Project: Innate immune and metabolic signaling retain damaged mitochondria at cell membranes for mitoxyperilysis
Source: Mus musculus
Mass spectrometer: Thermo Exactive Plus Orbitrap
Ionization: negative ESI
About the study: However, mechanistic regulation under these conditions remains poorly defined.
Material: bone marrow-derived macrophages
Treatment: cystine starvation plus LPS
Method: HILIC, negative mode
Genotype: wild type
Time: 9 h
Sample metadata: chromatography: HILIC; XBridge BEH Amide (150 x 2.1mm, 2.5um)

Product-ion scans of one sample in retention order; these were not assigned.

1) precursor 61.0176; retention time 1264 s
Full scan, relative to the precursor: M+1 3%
[61.0176, 1000]

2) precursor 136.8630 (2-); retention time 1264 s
[59.0133, 20], [78.9588, 24], [92.9769, 22], [93.0343, 15], [94.9804, 11], [136.8628, 1000]

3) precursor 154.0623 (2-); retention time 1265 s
[67.0296, 23], [72.0087, 54], [78.9587, 287], [80.0377, 29], [81.0455, 52], [91.6345, 23], [93.0457, 301], [96.9695, 48], [108.0567, 58], [109.0406, 29], [110.0723, 105], [136.0516, 87], [137.0357, 272], [154.0623, 1000]

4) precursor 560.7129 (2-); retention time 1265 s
[89.0242, 256], [96.0090, 211], [101.0244, 462], [115.0876, 315], [119.0350, 253], [179.0464, 811], [179.0563, 225], [202.0724, 170], [212.1045, 99], [221.0664, 371], [262.0933, 96], [295.1414, 1000], [313.1515, 447], [383.1191, 295]

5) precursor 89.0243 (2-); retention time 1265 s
[50.3128, 19], [53.0408, 24], [53.2362, 22], [54.6960, 21], [54.8619, 22], [59.0132, 55], [63.2845, 23], [65.3293, 23], [80.4328, 21], [82.6248, 24], [87.0086, 32], [89.0242, 1000], [102.0130, 22]

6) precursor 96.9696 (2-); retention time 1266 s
[78.9587, 1000], [96.9696, 224]

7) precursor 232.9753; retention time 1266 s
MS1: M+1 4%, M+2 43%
[59.0133, 1000], [188.9857, 75]

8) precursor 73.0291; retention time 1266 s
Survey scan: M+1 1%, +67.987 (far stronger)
[72.9928, 17], [73.0291, 1000]

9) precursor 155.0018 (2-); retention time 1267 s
[73.0291, 41], [78.9588, 500], [91.6341, 31], [93.0456, 32], [94.0491, 121], [96.9696, 1000], [97.0864, 28], [111.0817, 46], [136.9177, 62], [138.0392, 65], [144.5620, 25], [147.2270, 27], [158.6746, 26], [162.1689, 28]

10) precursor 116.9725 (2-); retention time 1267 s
[59.0133, 223], [71.0497, 29], [73.0291, 1000], [99.0088, 87], [99.6029, 20], [99.9258, 45]

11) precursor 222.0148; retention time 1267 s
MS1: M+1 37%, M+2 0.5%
[78.9588, 1000], [123.9021, 204], [140.0119, 855]

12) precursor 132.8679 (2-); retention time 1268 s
[71.0134, 35], [72.9928, 10], [89.0242, 7], [115.0037, 84], [132.8679, 1000]

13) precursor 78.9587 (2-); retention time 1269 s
[78.9587, 1000]

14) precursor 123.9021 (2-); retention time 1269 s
[123.9021, 1000], [124.0074, 15]

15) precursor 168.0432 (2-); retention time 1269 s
[78.9587, 1000], [168.0432, 43]

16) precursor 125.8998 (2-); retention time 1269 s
[125.8998, 1000]

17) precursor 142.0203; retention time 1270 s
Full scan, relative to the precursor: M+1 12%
[59.0133, 962], [60.0166, 1000], [78.9588, 81], [80.9630, 146]

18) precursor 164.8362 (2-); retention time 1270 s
[75.0083, 15], [85.6670, 10], [93.0344, 19], [96.9695, 11], [104.7422, 10], [121.0295, 18], [121.6742, 11], [123.2827, 10], [137.0250, 11], [142.9140, 9], [148.6581, 9], [149.0097, 13], [164.8362, 1000], [167.8179, 9]

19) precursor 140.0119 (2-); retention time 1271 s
[78.9587, 1000], [140.0119, 86]

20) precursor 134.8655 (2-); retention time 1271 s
[75.0084, 9], [134.8654, 1000]

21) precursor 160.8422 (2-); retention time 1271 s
[57.0339, 24], [78.9587, 20], [99.0451, 22], [101.0244, 16], [131.0461, 19], [160.8422, 1000]

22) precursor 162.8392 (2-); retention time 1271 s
[119.0503, 16], [162.8392, 1000]

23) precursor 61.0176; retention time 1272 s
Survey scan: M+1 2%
[60.9926, 5], [61.0175, 1000]

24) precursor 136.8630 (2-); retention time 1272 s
[59.0133, 27], [78.9588, 34], [92.9771, 28], [93.0345, 14], [94.9807, 10], [136.8629, 1000]

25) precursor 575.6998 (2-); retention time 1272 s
[89.0243, 128], [101.0244, 175], [101.0721, 74], [119.0349, 122], [125.0244, 80], [127.0513, 174], [145.0620, 1000], [179.0463, 77], [179.0563, 148], [214.0833, 45], [221.0665, 159], [325.1153, 213], [343.1261, 88], [383.1199, 76]

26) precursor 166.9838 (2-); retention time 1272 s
[78.9587, 57], [138.9525, 49], [148.9733, 741], [166.9839, 1000], [184.9946, 45]

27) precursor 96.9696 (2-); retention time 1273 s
[78.9587, 1000], [96.9696, 226]

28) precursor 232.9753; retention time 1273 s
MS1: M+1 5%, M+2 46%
[59.0133, 1000], [188.9856, 59]

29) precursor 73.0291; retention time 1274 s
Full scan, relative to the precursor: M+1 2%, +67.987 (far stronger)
[50.0232, 9], [73.0291, 1000]

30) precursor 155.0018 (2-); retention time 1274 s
[59.0132, 37], [69.6858, 23], [73.0290, 34], [78.9587, 401], [90.9754, 23], [94.0490, 44], [96.9696, 1000], [113.0605, 25], [136.9176, 138], [138.0389, 106], [138.5161, 23], [139.1395, 23], [145.9821, 24], [152.8003, 23]

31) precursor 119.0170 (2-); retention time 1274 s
[60.9745, 13], [73.0291, 12], [76.9697, 323], [94.9805, 119], [101.0064, 39], [117.0013, 24], [119.0170, 1000], [120.6680, 7], [137.0276, 25]

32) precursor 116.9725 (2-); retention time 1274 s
[56.6243, 23], [59.0133, 274], [69.6008, 20], [71.0497, 28], [73.0291, 1000], [95.9507, 22], [99.0087, 89], [99.9258, 47], [116.9726, 21]

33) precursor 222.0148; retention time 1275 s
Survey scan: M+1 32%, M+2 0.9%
[78.9588, 1000], [123.9020, 138], [140.0119, 770]

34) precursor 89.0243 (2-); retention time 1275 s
[56.1170, 21], [58.4386, 19], [59.0132, 40], [60.4310, 20], [60.9925, 26], [61.3400, 19], [75.5716, 23], [89.0243, 1000], [92.4119, 21], [96.6527, 22], [107.5459, 22]

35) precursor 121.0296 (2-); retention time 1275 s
[51.1682, 11], [55.2705, 9], [65.9596, 14], [76.9576, 12], [78.9586, 17], [78.9665, 17], [87.7920, 11], [88.6140, 11], [93.0345, 25], [93.8521, 12], [121.0295, 1000], [122.8356, 14], [135.5051, 13], [137.9475, 13]

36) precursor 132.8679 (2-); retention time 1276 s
[71.0134, 31], [72.9927, 8], [115.0037, 78], [132.8679, 1000]

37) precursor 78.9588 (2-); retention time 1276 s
[62.9636, 5], [78.9588, 1000]

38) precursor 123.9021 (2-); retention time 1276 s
[79.9571, 6], [123.9021, 1000]

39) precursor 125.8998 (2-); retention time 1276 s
[125.8998, 1000]

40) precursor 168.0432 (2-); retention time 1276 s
[78.9588, 1000], [168.0433, 44]

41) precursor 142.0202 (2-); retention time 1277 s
[59.0133, 1000], [60.0166, 986], [78.9587, 68], [80.9631, 135]

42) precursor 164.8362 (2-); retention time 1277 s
[62.2690, 9], [68.1271, 8], [70.2274, 9], [84.7185, 7], [93.0345, 9], [121.0297, 20], [122.4657, 8], [131.4516, 7], [153.9898, 9], [161.2764, 8], [164.8362, 1000], [168.8421, 7], [176.0957, 7], [184.8900, 7]

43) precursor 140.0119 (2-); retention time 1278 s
[78.9587, 1000], [140.0119, 91]

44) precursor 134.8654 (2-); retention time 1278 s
[134.8654, 1000], [134.8944, 11], [135.0301, 6], [135.0450, 10]

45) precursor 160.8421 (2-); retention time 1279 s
[57.0340, 10], [59.0132, 15], [60.0165, 5], [78.9587, 10], [99.0451, 12], [160.8422, 1000]

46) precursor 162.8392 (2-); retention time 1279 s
[119.0503, 12], [162.8392, 1000]

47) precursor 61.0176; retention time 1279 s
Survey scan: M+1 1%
[60.9926, 7], [61.0175, 1000]

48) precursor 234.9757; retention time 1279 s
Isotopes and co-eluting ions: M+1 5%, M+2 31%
[59.0133, 1000], [131.9727, 82], [175.9628, 65]

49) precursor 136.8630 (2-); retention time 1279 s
[59.0133, 24], [78.9587, 32], [92.9770, 26], [93.0345, 10], [136.8629, 1000]

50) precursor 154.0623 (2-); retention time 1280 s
[67.0297, 28], [72.0087, 48], [78.9587, 249], [81.0455, 53], [91.6329, 51], [93.0457, 321], [96.9696, 46], [108.0567, 56], [109.0408, 47], [110.0723, 126], [112.0404, 26], [136.0517, 88], [137.0357, 315], [154.0623, 1000]

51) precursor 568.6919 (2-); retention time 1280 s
[89.0243, 129], [101.0244, 394], [113.0358, 1000], [131.0461, 474], [153.0672, 240], [179.0567, 148], [196.0729, 121], [197.0569, 207], [221.0672, 415], [311.1002, 203], [515.6583, 121], [587.3384, 132], [921.1846, 141], [974.8002, 128]

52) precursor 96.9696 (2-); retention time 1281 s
[78.9587, 1000], [96.9696, 222]

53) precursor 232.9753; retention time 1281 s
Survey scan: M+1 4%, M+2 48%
[59.0133, 1000], [188.9857, 61]

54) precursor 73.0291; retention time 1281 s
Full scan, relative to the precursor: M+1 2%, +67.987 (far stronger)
[55.9767, 8], [57.8923, 8], [63.9012, 8], [66.9030, 8], [73.0291, 1000]

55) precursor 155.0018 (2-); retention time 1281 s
[59.0132, 44], [73.0291, 32], [78.9587, 332], [91.6326, 34], [96.9696, 1000], [103.7939, 27], [110.3682, 26], [110.9451, 26], [130.8606, 27], [136.9179, 108], [138.0393, 53], [142.6225, 26], [148.5819, 34], [159.8974, 26]

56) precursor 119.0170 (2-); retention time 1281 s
[59.0132, 37], [59.9666, 7], [60.9746, 29], [73.0291, 8], [76.9697, 339], [91.6318, 7], [94.9806, 139], [97.2995, 8], [101.0065, 45], [117.0014, 29], [119.0170, 1000], [137.0274, 16]

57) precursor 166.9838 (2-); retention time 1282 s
[78.9587, 26], [138.9526, 71], [148.9733, 859], [166.9838, 1000], [184.9942, 47]

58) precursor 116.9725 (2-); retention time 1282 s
[59.0133, 198], [66.0352, 21], [71.0498, 50], [73.0291, 1000], [73.4901, 20], [89.8338, 21], [99.0088, 111], [99.9259, 56], [112.4119, 23]

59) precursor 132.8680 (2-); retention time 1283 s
[71.0135, 32], [72.9927, 7], [89.0243, 6], [115.0037, 79], [132.8680, 1000]

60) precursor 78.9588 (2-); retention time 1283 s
[62.9636, 5], [78.9587, 1000]

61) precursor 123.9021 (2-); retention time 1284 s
[74.1318, 6], [79.9570, 6], [123.9021, 1000]

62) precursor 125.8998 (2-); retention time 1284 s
[125.8998, 1000]

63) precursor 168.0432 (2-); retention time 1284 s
[78.9588, 1000], [149.9724, 22], [168.0434, 57]

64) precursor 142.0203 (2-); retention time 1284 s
[59.0133, 925], [60.0166, 1000], [78.9587, 64], [80.9631, 124]

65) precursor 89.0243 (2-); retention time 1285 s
[56.7913, 27], [59.0132, 58], [60.9925, 58], [65.0347, 23], [67.0670, 33], [73.7033, 28], [83.1465, 27], [89.0243, 1000], [95.2479, 29], [101.2275, 27], [101.3880, 32], [103.1259, 29]

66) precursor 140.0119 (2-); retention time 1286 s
[78.9587, 1000], [140.0119, 82]

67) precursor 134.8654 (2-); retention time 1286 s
[75.0084, 7], [134.8654, 1000]

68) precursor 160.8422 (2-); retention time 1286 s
[57.0339, 7], [59.0132, 11], [99.0451, 11], [101.0244, 8], [160.8422, 1000]

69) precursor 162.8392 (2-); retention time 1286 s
[91.6333, 8], [119.0501, 11], [162.8392, 1000]

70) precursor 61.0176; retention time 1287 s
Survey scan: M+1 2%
[60.9926, 6], [61.0176, 1000]

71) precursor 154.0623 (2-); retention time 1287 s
[67.0296, 13], [72.0087, 40], [78.9587, 196], [80.0376, 27], [81.0455, 51], [93.0457, 249], [96.9695, 40], [108.0567, 40], [109.0407, 36], [110.0724, 96], [112.0404, 7], [136.0517, 68], [137.0357, 281], [154.0623, 1000]

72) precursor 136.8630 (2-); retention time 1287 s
[59.0133, 23], [78.9587, 31], [92.9770, 21], [93.0346, 15], [94.9805, 17], [136.8629, 1000]

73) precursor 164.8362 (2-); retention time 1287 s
[62.5396, 5], [75.0083, 10], [77.3683, 5], [93.0345, 8], [119.6587, 6], [121.0296, 25], [123.4252, 6], [128.8781, 6], [132.0671, 5], [149.0095, 11], [164.8362, 1000], [173.0992, 5], [182.9717, 6]

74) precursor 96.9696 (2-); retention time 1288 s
[78.9587, 1000], [96.9696, 219]

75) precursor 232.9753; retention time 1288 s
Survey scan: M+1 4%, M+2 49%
[59.0133, 1000], [188.9857, 64]

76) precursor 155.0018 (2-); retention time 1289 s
[72.0085, 28], [78.9588, 512], [82.7308, 33], [94.0490, 42], [96.9696, 1000], [100.7116, 30], [107.2219, 29], [111.0818, 44], [115.7129, 27], [126.8445, 27], [136.9177, 148], [137.0609, 37], [138.0390, 62], [172.9572, 33]

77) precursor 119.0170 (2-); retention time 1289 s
[59.0133, 11], [60.9746, 14], [76.9697, 360], [94.9806, 113], [101.0064, 45], [119.0170, 1000], [134.3709, 8], [137.0277, 10]

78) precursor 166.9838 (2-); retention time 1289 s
[78.9587, 45], [138.9524, 46], [148.9732, 884], [166.9838, 1000], [184.9945, 57]

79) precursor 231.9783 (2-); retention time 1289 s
[59.0133, 1000], [78.9587, 47], [145.0983, 60], [158.1301, 58], [187.9889, 73], [202.1198, 118]

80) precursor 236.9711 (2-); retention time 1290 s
[59.0133, 1000], [79.9570, 92], [133.9681, 106], [177.9583, 54], [235.0126, 21]

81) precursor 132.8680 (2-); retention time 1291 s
[63.5972, 5], [71.0134, 33], [89.0243, 6], [96.9696, 6], [115.0037, 74], [132.8680, 1000]

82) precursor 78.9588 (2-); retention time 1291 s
[62.9636, 5], [78.9588, 1000]

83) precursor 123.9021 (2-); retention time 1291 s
[123.9021, 1000], [124.0075, 11]

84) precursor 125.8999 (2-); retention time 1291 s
[125.8998, 1000]

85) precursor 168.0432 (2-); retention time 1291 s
[78.9588, 1000], [149.9727, 33], [168.0431, 51]

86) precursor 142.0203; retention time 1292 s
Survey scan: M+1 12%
[59.0133, 1000], [60.0167, 916], [78.9587, 38], [80.9630, 153]

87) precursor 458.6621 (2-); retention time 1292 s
[71.0135, 298], [73.0291, 254], [73.0403, 191], [89.0243, 279], [96.0090, 252], [101.0244, 783], [119.0350, 322], [153.0306, 262], [170.0573, 213], [179.0464, 796], [221.0667, 456], [253.0943, 1000], [262.0931, 187], [271.1049, 610]

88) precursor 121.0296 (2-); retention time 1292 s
[61.3666, 14], [64.4885, 12], [68.3004, 12], [78.9666, 19], [82.8804, 11], [87.8995, 12], [93.0344, 56], [121.0295, 1000], [129.9989, 14]

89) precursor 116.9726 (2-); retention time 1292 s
[59.0133, 219], [64.5709, 21], [71.0497, 22], [73.0291, 1000], [99.0088, 43], [99.9258, 107], [111.3485, 21], [112.3900, 21], [116.9722, 20], [118.5530, 21], [119.3771, 21]

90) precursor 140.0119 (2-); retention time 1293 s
[78.9588, 1000], [140.0119, 82]

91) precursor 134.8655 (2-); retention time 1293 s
[75.0084, 6], [134.8655, 1000]
